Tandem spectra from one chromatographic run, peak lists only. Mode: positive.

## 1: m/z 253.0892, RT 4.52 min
1. 253.0890 | 0.161
2. 195.0353 | 1.000
3. 152.9871 | 0.026
4. 134.9782 | 0.048
5. 116.9678 | 0.546
6. 114.9518 | 0.020
7. 88.9369 | 0.021
8. 59.0621 | 0.517

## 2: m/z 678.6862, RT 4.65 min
1. 341.3509 | 0.560
2. 341.0908 | 0.343
3. 340.3549 | 0.930
4. 339.3473 | 1.000
5. 338.3421 | 0.547
6. 324.3388 | 0.100
7. 323.3318 | 0.060
8. 322.3228 | 0.260
9. 305.3108 | 0.058
10. 304.3018 | 0.136

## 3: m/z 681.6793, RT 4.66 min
1. 681.6812 | 0.323
2. 664.4666 | 0.029
3. 664.4128 | 0.010
4. 621.3095 | 0.144
5. 608.4025 | 0.023
6. 344.3500 | 1.000
7. 343.3416 | 0.012
8. 59.0612 | 0.025

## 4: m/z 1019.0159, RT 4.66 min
1. 681.6830 | 0.992
2. 681.3646 | 0.098
3. 680.3703 | 0.020
4. 344.3482 | 1.000
5. 343.3691 | 0.021

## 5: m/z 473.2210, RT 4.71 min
1. 473.2210 | 0.427
2. 417.1584 | 1.000
3. 361.0958 | 0.107
4. 305.0331 | 0.048
5. 229.0015 | 0.040
6. 210.9913 | 0.027
7. 165.0306 | 0.042
8. 147.1165 | 0.036
9. 147.0200 | 0.104
10. 117.0098 | 0.015

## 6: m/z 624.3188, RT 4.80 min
1. 624.3199 | 1.000
2. 568.2587 | 0.118
3. 567.2538 | 0.052
4. 512.1935 | 0.150
5. 511.1908 | 0.115
6. 510.1853 | 0.032
7. 456.1346 | 0.029
8. 455.1277 | 0.042
9. 336.1793 | 0.020
10. 281.1219 | 0.018

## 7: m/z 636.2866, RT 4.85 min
1. 621.3544 | 0.044
2. 621.3144 | 0.427
3. 621.2878 | 0.074
4. 619.3452 | 0.044
5. 619.2951 | 1.000
6. 601.3768 | 0.058
7. 565.2406 | 0.147
8. 509.1801 | 0.133
9. 337.1609 | 0.190
10. 271.2112 | 0.044

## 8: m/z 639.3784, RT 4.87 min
1. 622.3116 | 1.000
2. 621.3104 | 0.084
3. 566.2507 | 0.376
4. 565.2485 | 0.088
5. 510.1884 | 0.323
6. 509.1856 | 0.194
7. 454.1267 | 0.109
8. 453.1229 | 0.076
9. 336.1811 | 0.086
10. 335.1774 | 0.067

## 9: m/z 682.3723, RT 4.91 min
1. 682.3701 | 0.706
2. 661.7921 | 0.074
3. 653.2761 | 0.040
4. 622.3115 | 1.000
5. 621.3080 | 0.271
6. 566.2512 | 0.158
7. 565.2517 | 0.069
8. 510.1893 | 0.199
9. 509.1840 | 0.112
10. 453.1228 | 0.042

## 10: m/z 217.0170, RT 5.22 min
1. 217.0206 | 1.000
2. 199.1041 | 0.042
3. 175.9882 | 0.015
4. 173.0820 | 0.039
5. 155.0656 | 0.060
6. 111.0469 | 0.039
7. 98.9766 | 0.124
8. 59.0635 | 0.006

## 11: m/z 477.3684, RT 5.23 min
1. 477.3733 | 0.561
2. 417.1575 | 1.000
3. 361.0956 | 0.233
4. 335.1938 | 0.059
5. 335.1750 | 0.286
6. 305.0334 | 0.118
7. 279.1129 | 0.332
8. 271.2017 | 0.172
9. 223.0508 | 0.126
10. 59.0620 | 0.180

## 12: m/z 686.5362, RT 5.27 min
1. 686.5308 | 0.650
2. 675.5461 | 1.000
3. 656.9771 | 0.019
4. 638.4858 | 0.029
5. 638.4517 | 0.245
6. 514.4584 | 0.383
7. 474.4775 | 0.033
8. 184.0713 | 0.211

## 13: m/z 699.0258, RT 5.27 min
1. 697.5247 | 0.036
2. 640.4574 | 0.038
3. 639.4523 | 1.000
4. 638.4533 | 0.093
5. 515.4625 | 0.626
6. 514.4616 | 0.159
7. 475.4758 | 0.032
8. 146.9785 | 0.027
9. 86.0951 | 0.015

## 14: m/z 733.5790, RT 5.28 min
1. 675.5441 | 1.000
2. 657.5378 | 0.013
3. 184.0734 | 0.336

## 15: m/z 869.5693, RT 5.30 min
1. 869.5704 | 0.187
2. 697.5330 | 0.014
3. 675.5446 | 1.000
4. 657.5271 | 0.012
5. 184.0734 | 0.164

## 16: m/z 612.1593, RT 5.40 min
1. 612.1654 | 0.709
2. 595.1366 | 0.222
3. 371.1009 | 0.067
4. 355.0701 | 1.000
5. 299.0607 | 0.318
6. 297.0817 | 0.651
7. 281.0511 | 0.731
8. 266.9989 | 0.071
9. 223.0621 | 0.286
10. 207.0301 | 0.100

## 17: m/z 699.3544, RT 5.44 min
1. 697.5321 | 0.727
2. 675.5391 | 0.477
3. 654.4505 | 1.000
4. 654.4286 | 0.391
5. 653.4355 | 0.078
6. 640.4696 | 0.464
7. 385.2897 | 0.540
8. 229.1369 | 0.139
9. 184.0778 | 0.228
10. 119.0859 | 0.217

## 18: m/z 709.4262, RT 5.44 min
1. 184.0744 | 0.171
2. 59.0621 | 1.000

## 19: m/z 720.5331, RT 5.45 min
1. 720.5322 | 1.000
2. 691.0057 | 0.080
3. 650.4366 | 0.030
4. 621.3448 | 0.587
5. 518.5101 | 0.073
6. 500.4736 | 0.071
7. 461.7895 | 0.025
8. 262.2556 | 0.019
9. 184.0721 | 0.069
10. 100.1111 | 0.031

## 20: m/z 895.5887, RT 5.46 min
1. 895.5874 | 0.219
2. 723.5483 | 0.016
3. 701.5577 | 1.000
4. 683.5610 | 0.012
5. 184.0728 | 0.149

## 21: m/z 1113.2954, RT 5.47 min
1. 1113.2979 | 1.000
2. 1082.3064 | 0.142
3. 863.5032 | 0.062
4. 802.4938 | 0.083
5. 724.5537 | 0.091
6. 723.5807 | 0.054
7. 723.5356 | 0.982
8. 701.5653 | 0.078
9. 664.4628 | 0.214
10. 540.4873 | 0.060

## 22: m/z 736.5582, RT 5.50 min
1. 736.5506 | 1.000
2. 723.5626 | 0.029
3. 701.4965 | 0.047
4. 678.5620 | 0.109
5. 678.5341 | 0.176
6. 678.5083 | 0.220
7. 595.4695 | 0.197
8. 542.4268 | 0.074
9. 311.2511 | 0.025
10. 184.0730 | 0.255

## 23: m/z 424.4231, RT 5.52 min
1. 424.4227 | 0.600
2. 407.3889 | 0.049
3. 407.3347 | 0.227
4. 407.2294 | 0.039
5. 364.2542 | 0.066
6. 239.1517 | 0.129
7. 195.0375 | 0.034
8. 149.0206 | 0.063
9. 133.0847 | 0.033
10. 59.0624 | 1.000

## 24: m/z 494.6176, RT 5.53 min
1. 476.4627 | 0.342
2. 453.3956 | 1.000
3. 431.3849 | 0.434
4. 365.1694 | 0.299
5. 300.3039 | 0.362
6. 300.2843 | 0.362
7. 196.0341 | 0.073
8. 195.0313 | 0.850
9. 187.0342 | 0.357
10. 59.0621 | 0.160

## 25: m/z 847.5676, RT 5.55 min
1. 847.5558 | 1.000
2. 830.5258 | 0.265
3. 787.5384 | 0.089
4. 774.4709 | 0.144
5. 770.5278 | 0.083
6. 770.4891 | 0.122
7. 552.3448 | 0.163
8. 401.1993 | 0.091
9. 219.1732 | 0.135
10. 195.0343 | 0.099

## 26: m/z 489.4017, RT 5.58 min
1. 489.4035 | 1.000
2. 471.2322 | 0.055
3. 431.3591 | 0.128
4. 328.2567 | 0.092
5. 237.0856 | 0.114
6. 195.0358 | 0.213
7. 59.0622 | 0.196
8. 57.0768 | 0.013

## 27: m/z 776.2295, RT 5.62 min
1. 776.2328 | 1.000
2. 741.1956 | 0.146
3. 503.1082 | 0.116
4. 445.1201 | 0.202
5. 429.0869 | 0.195
6. 371.1024 | 0.346
7. 355.0697 | 0.385
8. 341.0170 | 0.119
9. 281.0512 | 0.121
10. 184.0732 | 0.146

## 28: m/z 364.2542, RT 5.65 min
1. 364.2523 | 1.000
2. 355.2517 | 0.270
3. 329.2704 | 0.074
4. 329.2538 | 0.037
5. 271.1497 | 0.067
6. 162.9430 | 0.026

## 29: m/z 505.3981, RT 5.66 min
1. 505.4021 | 1.000
2. 195.0377 | 0.013
3. 59.0634 | 0.523

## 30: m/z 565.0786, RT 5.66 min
1. 565.0831 | 0.108
2. 509.1856 | 0.017
3. 371.0540 | 1.000
4. 353.0484 | 0.018
5. 329.0055 | 0.124
6. 310.9978 | 0.029
7. 286.9665 | 0.026
8. 268.9523 | 0.060
9. 195.0364 | 0.213
10. 116.9666 | 0.030

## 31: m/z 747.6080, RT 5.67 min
1. 747.5996 | 1.000
2. 729.5776 | 0.033
3. 689.5532 | 0.528
4. 567.4906 | 0.030
5. 195.0328 | 0.009
6. 184.0726 | 0.634
7. 125.0000 | 0.014

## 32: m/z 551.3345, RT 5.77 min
1. 551.3309 | 0.506
2. 495.2946 | 0.068
3. 495.2660 | 0.694
4. 439.2031 | 1.000
5. 383.1403 | 0.615
6. 327.0860 | 0.366
7. 327.0723 | 0.055

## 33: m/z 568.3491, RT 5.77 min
1. 568.3489 | 0.143
2. 566.5402 | 0.011
3. 551.3277 | 1.000
4. 549.6054 | 0.015
5. 495.2621 | 0.426
6. 439.2018 | 0.587
7. 383.1411 | 0.227
8. 327.0784 | 0.067

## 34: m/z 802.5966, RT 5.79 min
1. 799.9808 | 0.014
2. 785.5292 | 0.285
3. 729.4653 | 0.040
4. 220.1770 | 0.609
5. 219.1732 | 1.000
6. 203.1420 | 0.027

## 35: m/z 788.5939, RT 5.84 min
1. 788.5944 | 0.476
2. 730.5387 | 1.000
3. 594.4849 | 0.042
4. 184.0743 | 0.186

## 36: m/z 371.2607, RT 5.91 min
1. 362.2665 | 0.685
2. 354.3820 | 0.165
3. 354.3660 | 0.401
4. 268.2638 | 0.144
5. 264.2685 | 0.244
6. 222.0208 | 0.149
7. 195.0381 | 1.000
8. 180.9549 | 0.135
9. 162.9470 | 0.492
10. 116.9676 | 0.478

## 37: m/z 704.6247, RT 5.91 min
1. 702.3231 | 0.032
2. 686.5689 | 0.065
3. 185.0764 | 0.280
4. 184.0733 | 1.000
5. 124.9998 | 0.034
6. 86.0975 | 0.016

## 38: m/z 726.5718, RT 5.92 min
1. 724.2017 | 0.034
2. 667.4882 | 1.000
3. 666.4830 | 0.186
4. 543.4921 | 0.660
5. 542.4961 | 0.173
6. 146.9816 | 0.022

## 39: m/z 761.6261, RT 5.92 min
1. 761.6226 | 0.143
2. 703.5752 | 1.000
3. 184.0735 | 0.214

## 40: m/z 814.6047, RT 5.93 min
1. 814.6030 | 0.202
2. 756.5540 | 1.000
3. 184.0728 | 0.121

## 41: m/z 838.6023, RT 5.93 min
1. 838.6089 | 0.150
2. 780.5546 | 1.000
3. 184.0734 | 0.100

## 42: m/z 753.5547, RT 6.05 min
1. 753.5649 | 1.000
2. 743.4656 | 0.060
3. 726.5616 | 0.047
4. 725.5663 | 0.096
5. 704.5830 | 0.057
6. 703.5793 | 0.094
7. 694.4515 | 0.025
8. 666.4789 | 0.034
9. 185.0720 | 0.029
10. 184.0732 | 0.283

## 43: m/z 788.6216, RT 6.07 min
1. 786.0536 | 0.043
2. 782.5698 | 0.042
3. 770.6111 | 0.037
4. 730.6013 | 0.048
5. 730.5405 | 0.508
6. 647.5021 | 0.779
7. 603.5350 | 0.041
8. 502.3251 | 0.061
9. 184.0722 | 1.000

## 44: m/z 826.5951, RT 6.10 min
1. 826.5941 | 0.825
2. 808.5925 | 0.032
3. 782.5673 | 0.031
4. 781.5701 | 0.013
5. 768.5540 | 1.000
6. 767.5156 | 0.016
7. 767.4453 | 0.025
8. 643.4776 | 0.019
9. 627.5459 | 0.011
10. 184.0728 | 0.230

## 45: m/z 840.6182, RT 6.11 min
1. 840.6171 | 0.224
2. 782.5680 | 1.000
3. 184.0729 | 0.109

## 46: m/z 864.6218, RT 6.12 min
1. 864.6212 | 0.204
2. 806.5679 | 1.000
3. 540.5350 | 0.011
4. 184.0725 | 0.103

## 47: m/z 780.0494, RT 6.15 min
1. 780.0466 | 0.058
2. 778.0155 | 0.031
3. 757.5571 | 0.041
4. 720.4639 | 0.106
5. 596.4854 | 0.067
6. 596.4642 | 0.037
7. 596.4410 | 0.021
8. 595.4713 | 0.052
9. 574.4803 | 0.041
10. 184.0730 | 1.000

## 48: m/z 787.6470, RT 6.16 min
1. 782.5760 | 0.023
2. 729.5894 | 1.000
3. 727.5648 | 0.036
4. 726.5519 | 0.016
5. 711.5771 | 0.014
6. 186.0774 | 0.010
7. 185.0760 | 0.019
8. 184.0732 | 0.328

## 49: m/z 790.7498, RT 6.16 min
1. 783.5784 | 0.079
2. 782.5698 | 0.085
3. 780.5590 | 0.089
4. 756.5558 | 0.090
5. 732.5547 | 0.184
6. 731.4650 | 0.071
7. 649.5199 | 0.117
8. 404.3905 | 0.325
9. 369.3517 | 1.000
10. 184.0735 | 0.325

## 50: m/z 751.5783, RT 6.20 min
1. 751.5705 | 1.000
2. 749.1708 | 0.008
3. 749.1452 | 0.009
4. 692.4969 | 0.218
5. 568.5061 | 0.146
6. 528.5025 | 0.006

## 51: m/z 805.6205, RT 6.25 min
1. 805.6151 | 1.000
2. 787.6100 | 0.010
3. 784.5804 | 0.013
4. 782.5674 | 0.051
5. 746.4786 | 0.049
6. 745.4775 | 0.009
7. 622.4850 | 0.044
8. 621.4839 | 0.010
9. 600.5049 | 0.009
10. 184.0734 | 0.276

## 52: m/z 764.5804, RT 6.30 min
1. 623.5016 | 1.000
2. 579.5325 | 0.120
3. 184.0730 | 0.086

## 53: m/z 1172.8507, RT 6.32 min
1. 1172.8459 | 0.203
2. 806.5667 | 0.137
3. 805.5513 | 0.126
4. 804.5483 | 0.240
5. 783.5637 | 0.118
6. 782.5668 | 1.000
7. 780.5543 | 0.129
8. 759.5723 | 0.074
9. 758.5658 | 0.223
10. 184.0727 | 0.109

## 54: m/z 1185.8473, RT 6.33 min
1. 1185.8435 | 0.049
2. 807.5679 | 0.292
3. 806.5642 | 0.659
4. 805.5472 | 0.034
5. 804.5480 | 0.025
6. 784.5775 | 0.028
7. 783.5695 | 0.481
8. 782.5676 | 1.000
9. 758.5676 | 0.056
10. 184.0725 | 0.084

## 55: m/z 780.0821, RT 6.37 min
1. 760.5742 | 0.446
2. 759.5717 | 1.000
3. 758.5690 | 0.684
4. 186.0772 | 0.011
5. 185.0758 | 0.063
6. 184.0732 | 0.512

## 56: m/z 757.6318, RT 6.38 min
1. 757.6396 | 0.072
2. 185.0751 | 0.085
3. 184.0726 | 1.000

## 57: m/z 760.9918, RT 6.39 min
1. 758.1328 | 0.060
2. 497.3407 | 0.012
3. 186.0776 | 0.194
4. 185.0761 | 0.455
5. 184.0728 | 1.000
6. 124.9997 | 0.049
7. 86.0972 | 0.023

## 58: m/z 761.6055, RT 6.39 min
1. 759.1175 | 0.022
2. 187.0804 | 0.038
3. 186.0777 | 0.309
4. 185.0765 | 0.441
5. 184.0734 | 1.000
6. 124.9997 | 0.023

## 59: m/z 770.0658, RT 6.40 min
1. 770.0665 | 0.116
2. 759.5737 | 0.526
3. 758.5672 | 0.778
4. 722.4783 | 0.084
5. 721.4754 | 0.144
6. 597.4844 | 0.104
7. 581.5424 | 0.071
8. 580.5374 | 1.000
9. 579.5314 | 0.081
10. 184.0734 | 0.290

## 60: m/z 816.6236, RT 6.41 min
1. 816.6178 | 0.165
2. 758.5692 | 1.000
3. 184.0732 | 0.138

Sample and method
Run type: pooled QC
Method: positive mode
Study: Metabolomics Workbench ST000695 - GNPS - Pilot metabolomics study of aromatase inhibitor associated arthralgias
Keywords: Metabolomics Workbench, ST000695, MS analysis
